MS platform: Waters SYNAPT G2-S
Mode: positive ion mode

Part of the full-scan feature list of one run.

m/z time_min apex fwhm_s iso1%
149.023 2.41 2.2e2 3 -
158.012 2.41 2.4e2 1 -
240.987 2.41 2.4e2 1 -
150.112 2.43 3.1e2 4 -
136.061 2.43 3.1e2 1 -
111.092 2.44 2.6e2 1 -
150.114 2.44 3.6e2 1 -
194.118 2.45 3.8e2 4 -
428.033 2.46 2.4e2 1 -
150.112 2.46 3.1e2 1 -
256.961 2.47 3.1e2 1 -
214.953 2.48 2.2e2 3 -
428.038 2.48 3.0e2 2 -
183.112 2.49 3.0e2 2 -
111.092 2.49 3.1e2 3 -
150.114 2.50 2.2e2 3 -
136.932 2.52 2.2e2 2 -
82.998 2.52 4.6e2 1 -
136.062 2.55 3.1e2 3 -
150.112 2.56 3.0e2 3 -
128.953 2.58 2.6e2 4 -
111.092 2.59 3.3e2 2 -
428.037 2.59 3.3e2 3 -
256.967 2.60 2.6e2 2 -
171.150 2.61 2.4e2 2 -
194.119 2.62 4.4e2 1 19
172.944 2.63 2.4e2 1 -
149.025 2.66 2.5e2 2 -
214.953 2.66 2.5e2 3 -
136.062 2.67 2.8e2 1 -
183.113 2.67 2.6e2 3 -
150.113 2.67 2.9e2 5 -
128.952 2.69 2.7e2 1 -
136.064 2.69 2.4e2 2 -
256.967 2.71 4.3e2 2 -
171.150 2.72 2.9e2 2 -
214.954 2.73 2.5e2 1 -
111.092 2.73 2.5e2 2 -
171.151 2.74 2.5e2 2 -
111.092 2.80 2.7e2 3 -
140.002 2.80 3.1e2 2 -
82.998 2.83 4.2e2 3 -
149.024 2.87 2.4e2 1 -
197.129 2.87 2.4e2 1 -
214.954 2.87 3.4e2 1 -
128.954 2.88 2.6e2 3 -
161.096 2.88 2.2e2 1 -
256.965 2.89 4.5e2 2 -
136.062 2.90 3.2e2 2 -
136.064 2.90 2.7e2 1 -
183.114 2.91 3.8e2 4 -
157.043 2.92 2.6e2 2 -
128.954 2.93 3.7e2 1 -
140.002 2.93 3.4e2 3 -
428.035 2.94 3.3e2 4 -
136.932 2.94 2.2e2 1 -
194.120 2.95 2.9e2 1 -
111.091 2.96 3.2e2 3 -
214.954 2.97 2.5e2 3 -
171.150 3.01 2.4e2 4 -
102.969 3.02 2.3e2 3 -
214.953 3.03 2.6e2 3 -
240.987 3.03 3.5e2 6 -
428.036 3.03 2.3e2 3 -
194.119 3.05 4.3e2 3 -
183.113 3.05 2.7e2 3 -
150.112 3.06 2.6e2 1 -
428.042 3.08 2.2e2 3 -
256.965 3.08 4.5e2 6 -
136.063 3.08 3.0e2 1 -
149.024 3.09 4.1e2 1 -
194.119 3.09 2.7e2 2 -
214.956 3.12 2.8e2 2 -
111.092 3.13 2.4e2 2 -
197.130 3.13 4.5e2 1 -
102.970 3.13 3.1e2 1 -
128.954 3.13 2.7e2 1 -
140.002 3.15 3.0e2 2 -
183.112 3.15 2.7e2 2 -
136.061 3.15 3.9e2 1 -
194.118 3.15 5.1e2 6 -
214.954 3.16 2.6e2 3 -
136.061 3.17 2.4e2 1 -
240.990 3.17 2.3e2 1 -
172.943 3.18 2.2e2 3 -
194.115 3.18 2.4e2 1 -
183.112 3.22 2.9e2 4 -
428.036 3.25 3.0e2 3 -
214.954 3.27 2.7e2 6 -
157.043 3.27 2.5e2 2 -
214.953 3.31 2.5e2 2 -
82.998 3.31 5.5e2 1 -
124.025 3.31 5.5e2 2 -
172.944 3.31 2.2e2 1 -
140.002 3.32 4.1e2 1 -
183.113 3.34 3.9e2 1 -
111.093 3.36 3.5e2 1 -
150.113 3.37 2.4e2 3 -
177.129 3.38 2.4e2 1 -
194.118 3.38 5.0e2 1 -
128.954 3.38 3.0e2 1 -
428.038 3.38 3.2e2 4 -
124.025 3.39 5.6e2 10 -
149.024 3.40 3.4e2 5 -
136.062 3.43 2.7e2 5 -
214.954 3.44 3.3e2 3 -
172.944 3.44 2.5e2 4 -
428.033 3.44 2.7e2 1 -
171.149 3.44 2.4e2 1 -
183.113 3.45 3.9e2 1 -
140.003 3.47 3.2e2 6 -
111.092 3.50 2.6e2 2 -
150.113 3.50 3.0e2 1 -
194.117 3.51 5.1e2 2 -
240.986 3.53 3.1e2 1 -
136.062 3.53 2.9e2 1 -
214.954 3.53 2.2e2 2 -
161.096 3.53 2.4e2 1 -
256.965 3.56 5.3e2 4 -
136.062 3.56 3.0e2 1 -
149.024 3.56 2.3e2 1 -
183.113 3.59 2.8e2 2 -
214.953 3.60 2.8e2 3 -
82.998 3.61 4.8e2 5 -
128.954 3.65 2.5e2 4 -
172.943 3.67 2.2e2 1 -
111.092 3.69 2.5e2 4 -
194.118 3.70 5.5e2 4 -
428.037 3.70 3.4e2 3 -
128.954 3.72 2.9e2 1 -
136.063 3.73 2.9e2 1 -
183.114 3.75 2.9e2 2 -
170.128 3.76 2.7e2 1 -
240.987 3.78 3.0e2 1 -
149.024 3.79 2.8e2 4 -
183.112 3.81 2.9e2 1 -
428.037 3.81 3.2e2 3 -
111.094 3.81 2.3e2 4 -
111.092 3.86 2.7e2 4 -
428.034 3.87 4.1e2 2 -
140.002 3.87 3.6e2 2 -
128.954 3.88 2.3e2 2 -
183.113 3.89 2.5e2 2 -
111.092 3.89 2.9e2 3 -
157.043 3.90 2.2e2 3 -
150.113 3.90 3.0e2 2 -
126.023 3.92 2.3e2 1 -
428.036 3.93 4.4e2 2 -
136.063 3.94 4.9e2 1 -
384.563 3.94 2.4e2 1 -
150.113 3.95 3.6e2 2 -
171.149 3.95 2.2e2 2 -
240.989 3.95 2.2e2 2 -
128.954 3.95 2.2e2 1 -
172.944 3.97 2.3e2 1 -
170.129 3.97 2.3e2 2 -
214.955 3.98 3.7e2 1 -
158.013 3.98 2.8e2 1 -
183.113 4.01 2.9e2 2 -
128.955 4.02 2.2e2 1 -
82.998 4.02 5.2e2 5 -
428.040 4.03 2.3e2 2 -
136.063 4.07 2.6e2 1 -
149.024 4.08 2.9e2 1 -
194.118 4.08 5.6e2 2 -
111.091 4.10 2.7e2 3 -
128.953 4.10 2.9e2 3 -
136.064 4.10 2.6e2 1 -
183.113 4.11 3.6e2 1 -
768.124 4.11 3.4e2 1 -
150.113 4.11 3.6e2 1 -
428.033 4.11 2.2e2 3 -
338.967 4.12 2.6e2 1 -
194.118 4.14 5.5e2 3 -
136.062 4.16 3.6e2 3 -
183.113 4.17 4.4e2 1 -
768.119 4.18 4.6e2 2 -
187.146 4.18 2.6e2 1 -
214.954 4.18 3.8e2 3 -
171.149 4.18 2.3e2 3 -
786.083 4.19 2.8e2 1 -
508.002 4.19 2.2e2 3 -
240.988 4.19 2.2e2 4 -
767.617 4.19 5.7e2 3 -
128.953 4.19 2.8e2 5 -
767.123 4.20 5.1e2 1 -
140.002 4.21 5.2e2 2 -
778.096 4.21 4.0e2 1 42
214.956 4.21 3.3e2 1 -
778.110 4.22 2.9e2 2 -
428.039 4.23 5.4e2 1 -
786.084 4.23 3.4e2 1 -
183.110 4.23 2.2e2 2 -
136.062 4.24 3.7e2 1 -
124.025 4.24 5.4e2 2 -
101.009 4.24 2.3e2 5 -
172.946 4.25 2.3e2 3 -
170.129 4.28 3.9e2 3 -
768.611 4.30 2.5e2 1 -
384.563 4.30 2.4e2 4 -
